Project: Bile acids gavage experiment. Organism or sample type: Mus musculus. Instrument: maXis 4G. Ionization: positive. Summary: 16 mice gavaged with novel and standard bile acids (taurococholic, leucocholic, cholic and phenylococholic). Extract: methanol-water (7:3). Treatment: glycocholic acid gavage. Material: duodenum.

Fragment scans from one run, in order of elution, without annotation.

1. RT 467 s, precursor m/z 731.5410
184.0722=39  185.0760=1  377.2641=100  378.2671=23  379.2698=3

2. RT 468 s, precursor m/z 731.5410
184.0731=100  185.0764=3  377.2645=65  378.2686=16  379.2694=2  401.2679=1

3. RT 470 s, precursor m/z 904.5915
88.0240=4  88.0388=6  106.0521=22  142.0691=4  142.9490=4  155.0131=7  184.0768=6  207.9906=4  260.0538=13  267.2628=5  300.0803=4  325.1940=4  341.3027=100  342.3141=21  354.2992=11  401.2604=11  421.2724=26  422.2696=14  443.2393=6  461.2595=7  508.2962=11  525.9973=4  526.3083=44  527.3219=15  547.3594=4  548.2936=56  549.2939=6  704.2606=4

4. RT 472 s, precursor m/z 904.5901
89.0461=8  104.1047=7  106.0494=16  175.0300=6  203.1771=8  207.9996=13  260.0503=17  263.2416=10  267.2661=12  341.3040=100  342.3088=39  349.2106=8  354.2980=7  421.2675=59  422.2715=11  435.2020=7  443.2517=15  461.2647=16  508.3023=25  526.3146=27  527.3121=13  539.2524=7  546.3491=7  547.3621=7  548.2940=86  549.2957=41  551.3062=6  629.5482=8

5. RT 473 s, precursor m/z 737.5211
184.0726=100  185.0748=7  245.2233=1  263.2344=4  357.2383=2  377.2641=6  378.2670=9  379.2728=4  380.2795=3  381.2388=1  411.2028=2  413.1987=1  734.5659=24  735.5713=14

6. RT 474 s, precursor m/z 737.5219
184.0727=100  185.0759=8  186.0774=2  245.2230=1  263.2374=4  357.2421=1  377.2628=4  378.2680=11  379.2706=7  380.2693=3  411.2020=3  413.1986=1  734.5692=16  735.5707=12

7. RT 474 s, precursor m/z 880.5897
88.0390=5  91.0563=4  106.0496=17  155.0115=6  175.0322=4  229.1601=4  242.0388=4  260.0554=4  283.9963=6  305.0684=4  305.9817=5  341.3052=100  342.1047=4  342.3064=13  347.1708=4  354.3031=10  377.2426=4  377.2731=5  386.7533=4  401.2730=5  421.2691=28  422.2779=7  508.2970=27  526.3213=32  527.2082=4  527.3066=9  528.3109=6  529.2531=8

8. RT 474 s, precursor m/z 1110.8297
106.0498=4  146.9778=5  313.2761=5  377.2706=5  383.1650=6  422.1891=4  573.4890=5  697.4692=13  754.5479=5  756.5510=100  757.5549=38  758.5631=12  759.5400=6  871.6733=4

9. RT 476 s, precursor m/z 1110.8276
177.0107=4  208.0741=3  231.0631=3  340.2953=3  547.3443=3  685.2507=3  697.4736=4  708.0895=3  753.5024=4  753.5902=4  754.5430=4  756.5519=100  757.5524=36  758.5473=11

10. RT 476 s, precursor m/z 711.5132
95.0897=5  109.1044=7  134.1015=5  137.1277=9  143.0301=5  161.1336=6  163.1441=5  165.1614=5  166.1662=6  223.0257=5  231.0662=6  241.0468=5  245.2232=20  247.2356=5  263.0805=5  263.1204=5  263.2366=20  331.2263=7  335.1668=5  337.2746=6  338.2645=8  357.1582=8  357.2389=100  358.2330=11  359.2502=7  377.2679=17  379.2581=7  401.2758=9

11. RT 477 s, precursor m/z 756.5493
86.0981=2  146.9822=9  184.0723=100  185.0764=3  377.2629=17  378.2647=3  401.2630=57  402.2675=11  403.2759=4  551.4967=2  573.4828=3  697.4733=4  698.4790=2  756.5480=4

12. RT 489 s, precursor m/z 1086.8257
145.1261=5  184.0654=5  315.0187=5  330.9291=6  335.2526=5  449.4158=6  573.4855=6  697.4640=12  734.5720=5  752.5276=6  754.5377=5  756.4692=6  756.5500=100  757.5460=39  758.5530=20  758.6583=5  782.5273=5  859.1159=6

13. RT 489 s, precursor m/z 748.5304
79.0533=7  95.0894=8  97.0681=7  115.0697=7  125.0000=6  133.0878=6  158.0697=7  169.1083=6  179.1189=9  184.0724=100  185.0757=7  194.9911=7  243.8512=6  267.1285=6  279.2630=17  313.2749=11  314.2826=6  340.1408=6  347.2326=6  364.2565=25  369.3004=7  385.2670=49  386.2775=20  394.7618=6  462.2721=7  601.5023=6  604.5312=6  608.5261=10

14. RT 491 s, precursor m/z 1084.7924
146.9792=2  697.4720=7  698.4716=2  752.5399=1  754.5312=2  755.5336=1  756.4294=2  756.5495=100  757.4858=2  757.5553=45  758.5532=12  759.5594=1

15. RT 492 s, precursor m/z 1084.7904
373.2047=2  573.4789=2  697.4824=9  698.4844=3  754.5378=2  756.5519=100  757.5555=46  758.5591=11  759.5553=2

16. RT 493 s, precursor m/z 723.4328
98.9861=14  104.1090=4  133.0849=4  140.0714=4  146.9846=11  177.0460=4  181.0812=6  182.9579=4  184.0711=24  185.0737=6  285.0413=4  314.2738=4  332.1293=5  349.2362=4  353.2612=12  373.2089=100  374.2117=14  375.2136=9  393.1588=6  394.2906=97  395.1873=5  395.2911=27  397.1625=5  540.4680=6  542.4918=9  578.5322=4  664.4587=9  723.4258=4

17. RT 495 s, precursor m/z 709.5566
103.0775=1  125.0057=2  132.9851=2  133.0864=2  171.0961=1  184.0713=8  185.0743=2  211.0234=1  240.1013=1  259.1000=1  295.1564=2  299.2412=1  336.1762=2  341.2067=2  351.2312=3  353.2029=3  353.2644=100  354.2669=21  355.2709=2  377.2668=2  378.2560=2  378.8794=2  379.2806=92  380.2838=20  381.2876=6  382.1729=2  394.2929=2  417.2171=1

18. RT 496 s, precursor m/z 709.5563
184.0752=1  353.2637=100  354.2683=17  355.2699=2  379.2796=73  380.2835=16  381.2892=2

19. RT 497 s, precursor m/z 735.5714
184.0729=97  185.0762=6  379.2803=100  380.2831=23  381.2857=3  403.2799=1  735.5724=2

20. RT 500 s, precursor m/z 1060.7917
86.0977=2  143.0647=1  146.9801=3  267.2881=1  349.2099=7  350.2093=1  564.3076=1  573.4772=1  697.4720=8  698.4796=5  754.5414=2  755.5476=1  756.5495=100  757.5540=50  758.4837=1  758.5615=11  759.5808=1  782.5592=1

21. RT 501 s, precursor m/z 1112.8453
133.0903=2  146.9816=5  184.0755=10  349.2172=1  365.1492=2  450.1323=2  551.5056=2  573.4868=3  583.2656=2  628.4318=1  697.4678=5  698.4788=3  701.4766=2  701.5521=2  703.5909=2  704.5600=2  705.5543=2  756.5482=100  757.5508=54  758.5518=13  759.5717=2  780.5900=2  782.5524=12  783.5723=8  805.5661=2  806.5804=3  807.5642=1  813.5577=1

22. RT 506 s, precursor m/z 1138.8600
141.0882=1  146.9804=2  184.0743=4  226.1155=1  379.2766=1  425.1214=2  426.1460=1  723.4833=6  724.4926=3  734.5784=2  735.5638=1  756.5452=4  757.5490=1  778.5470=1  779.4337=1  779.5609=1  780.5535=21  781.5488=8  782.4346=2  782.5656=100  783.5697=48  784.5741=12  785.5663=2  786.6046=2

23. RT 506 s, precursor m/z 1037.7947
146.9821=4  325.2093=83  326.2121=14  327.2143=2  379.2791=2  573.4745=2  681.5002=2  697.4763=14  698.4736=3  754.5394=1  756.4366=2  756.5494=100  757.5488=40  758.5552=9  759.5815=2

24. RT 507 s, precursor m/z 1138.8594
86.1014=1  146.9848=1  184.0721=5  379.2638=1  518.3387=1  599.4958=1  721.4872=2  723.4965=6  724.4918=2  725.5544=1  734.5662=8  735.5722=2  756.5524=4  757.5421=2  758.5582=1  778.5312=4  779.5654=1  780.5426=20  781.5507=8  782.5672=100  783.4393=1  783.4779=1  783.5699=47  784.5733=11  785.5774=3  832.5753=2

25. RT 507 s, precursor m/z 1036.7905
106.0508=1  146.9816=6  275.2229=1  325.1458=2  325.2091=43  326.2166=10  327.2129=2  337.1643=1  341.3086=2  375.2211=1  379.2773=3  551.5054=1  552.5119=2  573.4806=3  574.4949=2  601.2361=1  696.6357=1  697.4688=14  698.4751=6  699.4767=1  753.5817=2  756.4271=2  756.5516=100  757.5536=45  758.4797=2  758.5588=7  759.5496=1  782.5458=1

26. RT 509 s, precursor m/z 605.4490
97.0648=8  109.1043=5  168.1420=6  184.0743=19  249.1472=4  253.0980=5  325.2065=100  326.2148=17  337.1908=4  373.2621=4  603.4385=8

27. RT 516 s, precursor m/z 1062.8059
156.1091=2  433.2296=2  501.3195=2  541.2443=2  697.4709=5  698.4739=4  752.5777=3  756.5498=100  757.5504=45  758.5643=20  759.5715=5  780.5552=2  782.5717=4  783.5562=3  804.5329=2  805.5522=2

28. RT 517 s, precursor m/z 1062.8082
147.1013=3  315.2588=3  453.2240=3  617.4191=3  697.4759=10  698.4525=3  756.4376=3  756.5437=100  757.5530=39  758.5590=6  769.4042=3  782.5276=5  783.5793=6  806.5182=3

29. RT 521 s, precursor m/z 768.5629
86.0982=8  117.0586=7  133.0788=5  134.9991=8  139.1087=5  146.9791=18  171.1159=5  178.1200=6  184.0738=100  185.0792=9  187.0804=5  225.1225=5  293.0988=5  305.2412=6  310.8362=5  337.1249=6  339.2859=9  341.3082=6  430.1371=5  435.7906=5  454.2469=5  573.4827=6  574.5081=8  583.4968=5  585.4919=7  624.5065=6  625.5181=12  766.5836=5

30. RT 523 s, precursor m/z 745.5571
119.0824=7  133.0869=17  175.1315=5  177.1509=5  184.0725=100  191.1251=11  208.1386=5  235.1453=5  253.1446=5  263.1515=4  266.2888=8  337.2773=5  339.2935=10  364.2543=9  385.2764=29  386.2641=5  424.0143=5  428.2466=5  457.3040=5  565.2698=5  603.5295=16  604.5225=7  605.5593=5  613.2665=5  734.5672=8  743.3008=5

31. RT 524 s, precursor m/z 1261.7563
127.0586=5  184.0728=8  186.0736=5  204.0866=15  366.1357=100  367.1393=19  368.1329=5  626.9432=5  734.5807=9  832.5673=7  1024.7225=5

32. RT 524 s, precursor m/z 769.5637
89.0599=5  103.0761=6  125.0005=4  133.0849=4  135.0974=5  137.0634=5  146.9776=5  147.0992=6  159.1321=4  177.1118=5  184.0713=100  185.0723=7  191.1293=10  205.1368=5  323.2043=5  335.2213=4  341.3022=4  430.1539=4  433.3318=4  561.5143=6  625.5270=4  627.5261=5  629.5421=7  697.4823=5  709.4724=4  714.4172=4  734.5654=4  756.5500=8

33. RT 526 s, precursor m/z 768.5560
91.0571=5  109.1018=5  120.9686=5  123.1235=5  133.0896=11  135.1185=7  141.0928=5  143.1053=5  146.9817=29  184.0704=100  185.0768=7  186.0757=5  209.0751=8  236.1517=5  337.1607=5  341.2985=12  343.1029=5  455.2142=5  583.5002=8  585.4870=7  624.5023=5  629.5326=5  707.4885=12  708.4971=9  709.5045=5  727.4487=7  766.5787=6  768.5530=14

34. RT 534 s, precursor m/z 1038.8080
139.1137=3  146.9808=8  153.1293=3  211.0938=4  231.0610=3  531.4714=3  623.4968=3  637.3228=3  697.4702=13  698.4847=8  741.5557=3  756.4614=5  756.5524=100  757.5510=34  758.5513=11  758.7247=3  782.5562=4  828.5361=3

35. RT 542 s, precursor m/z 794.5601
89.0617=4  99.0453=4  103.0736=4  146.9812=11  147.1040=8  184.0737=100  185.0761=13  191.1289=5  213.1148=4  217.1682=4  299.1967=4  310.2346=4  315.1766=4  324.2418=4  353.2465=4  447.2371=5  454.2485=4  457.3242=4  489.2936=6  698.4670=9  723.4904=4  756.5548=5  757.5741=5  760.5775=6  761.5894=4  769.4617=5  782.5806=4  790.6204=4

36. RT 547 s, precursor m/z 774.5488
87.0846=6  89.0650=5  109.1001=7  133.0861=10  134.0740=5  147.0998=11  153.1059=10  164.0081=7  164.9666=6  177.1136=8  184.0715=100  185.0718=9  187.1065=5  207.1642=6  261.2535=5  268.2657=6  279.1859=5  288.2651=5  313.2867=5  318.0787=7  329.1976=6  366.1570=6  385.2764=17  386.2753=8  447.2449=6  599.4873=6  628.5200=17  635.5367=5

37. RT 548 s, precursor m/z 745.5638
79.0476=5  89.0610=5  103.0760=5  129.0927=8  137.0959=7  146.1236=5  147.1025=7  157.0885=5  162.1226=5  177.1147=10  184.0724=100  185.0735=10  251.1998=5  270.9763=7  281.1712=5  297.1956=5  318.8974=5  348.1963=4  364.2516=9  385.2767=10  386.2725=6  557.8199=5  601.5187=8  603.4552=5  603.5408=13  604.5269=10  734.5613=10  743.3835=5

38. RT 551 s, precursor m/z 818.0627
89.0624=4  101.0594=4  131.0995=4  135.0111=4  147.1030=7  155.0243=4  184.0412=7  184.0728=100  185.0758=14  187.1312=4  191.1264=6  201.1508=4  222.1500=4  249.1664=5  325.1477=4  383.1798=4  417.2026=4  433.3357=4  629.5417=5  630.5304=4  756.5564=8  757.5671=5  769.4747=4  806.5713=8  814.6746=5  815.6821=8  815.7155=11  816.5142=4

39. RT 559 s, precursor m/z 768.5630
89.0625=6  103.0650=5  111.1164=5  124.9928=6  129.0882=8  131.1084=7  132.0866=5  133.0857=13  139.0765=5  146.1160=7  146.9815=16  147.1093=7  177.1101=19  184.0723=100  187.1544=6  191.1274=9  211.0875=5  217.1162=6  219.1292=5  248.1425=5  271.1655=6  285.1435=7  311.1903=8  415.2817=6  465.2394=5  627.5360=16  628.5211=8  756.5555=5

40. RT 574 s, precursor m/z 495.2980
137.0965=5  156.9590=5  171.1333=4  184.0759=12  187.0527=5  189.0076=4  220.0452=4  334.1315=4  349.1490=4  363.1981=5  424.2441=5  495.2969=100

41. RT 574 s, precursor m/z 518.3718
132.9886=4  151.1451=5  249.0671=7  305.1280=36  306.1357=9  351.2383=3  361.1868=100  362.1944=21  417.2493=33  418.2632=7  473.3159=18

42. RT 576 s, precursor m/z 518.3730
135.0034=5  156.9744=6  179.1041=5  197.0759=9  249.0693=6  305.1281=29  306.1312=11  335.2615=5  361.1917=100  362.1931=32  363.1958=7  417.2528=28  418.2633=16  421.2188=5  453.2280=6  473.3250=18  474.3060=6

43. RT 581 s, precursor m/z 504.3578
99.0477=4  123.0821=10  159.0205=6  175.0336=4  180.1103=9  233.0366=5  235.0483=23  265.0611=4  291.0582=5  291.1126=35  292.1171=15  347.1268=5  347.1766=100  348.1335=5  348.1798=25  370.2669=4  375.1731=8  375.1968=8  375.3147=5  403.2408=16  504.3573=7

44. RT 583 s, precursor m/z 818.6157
89.0637=10  115.0743=4  127.0818=4  145.1222=7  146.9812=4  147.1008=7  159.1367=8  173.1484=4  184.0732=100  185.0752=20  191.1228=7  193.0788=4  217.1774=4  257.1217=5  272.9593=4  363.1898=6  373.2130=4  395.2737=5  400.3301=5  481.2809=66  482.2112=4  482.2835=17  483.2907=8  646.4897=5  746.5031=4  756.5501=5  757.4261=5  757.5405=5

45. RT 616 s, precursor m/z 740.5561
117.1068=7  133.0648=5  135.0035=9  137.0567=6  176.0627=5  179.0702=7  179.1053=7  184.0742=16  185.0755=10  197.1170=5  231.0866=6  237.1106=6  239.1609=8  249.1033=6  261.1400=6  325.1296=6  353.1570=6  367.1683=8  421.3066=6  461.2605=5  476.3120=5  485.3285=6  549.3544=7  599.4998=6  696.5384=6  737.5800=7  738.5482=100  740.5571=29

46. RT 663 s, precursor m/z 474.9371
123.0425=8  135.0033=100  147.0811=5  158.9451=8  182.1188=6  200.9497=12  202.9884=12  205.9567=7  270.9767=17  341.1631=9  347.1762=6  381.2950=6  403.2351=8  473.3355=6

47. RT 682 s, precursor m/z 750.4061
121.0602=3  123.0466=3  135.0018=4  165.1017=3  175.1235=3  176.0661=3  197.0425=3  197.0715=4  223.1557=3  226.9465=5  237.1005=3  249.1390=3  270.9707=7  282.9735=3  286.1639=3  295.1451=4  323.1341=3  344.9562=3  417.2607=3  617.5009=6  617.5430=3  637.3853=3  709.3709=100  710.3723=35  711.3730=45  712.3812=11  713.3660=3  747.4991=3

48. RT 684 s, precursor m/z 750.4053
137.0529=4  165.0464=4  195.0952=4  200.0941=4  203.0163=5  211.0560=4  226.9491=3  251.1195=4  281.2092=4  285.1186=5  295.1453=3  323.1362=4  451.2421=4  477.3087=4  709.2277=4  709.3696=100  710.3823=36  711.3689=42  712.3824=27  747.4868=4

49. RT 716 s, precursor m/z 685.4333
99.0391=2  119.0052=2  123.0425=3  135.0001=4  150.0112=2  170.0745=2  173.0909=2  179.1029=3  181.0860=3  193.0806=3  209.0762=3  213.9446=2  221.1097=2  237.1006=2  294.0911=2  295.1554=2  311.1084=2  319.2171=3  323.0824=2  335.1899=2  356.2194=2  389.2468=2  413.2294=2  414.0520=2  467.3390=2  496.2648=2  683.5416=2  685.4292=100

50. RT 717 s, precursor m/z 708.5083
134.9985=5  181.0742=6  187.0390=7  191.0275=8  196.0589=6  237.1083=15  255.1471=6  277.2152=7  298.9777=6  315.0924=6  319.1598=7  347.1817=6  349.9245=6  367.2034=9  437.1860=7  439.1606=8  439.1996=14  495.2627=42  496.2617=25  551.3248=80  552.3371=21  553.3452=8  559.2941=6  607.3882=100  608.3813=34  639.4873=10  663.4457=39  664.4467=20

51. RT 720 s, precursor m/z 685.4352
685.2866=1  685.4307=100
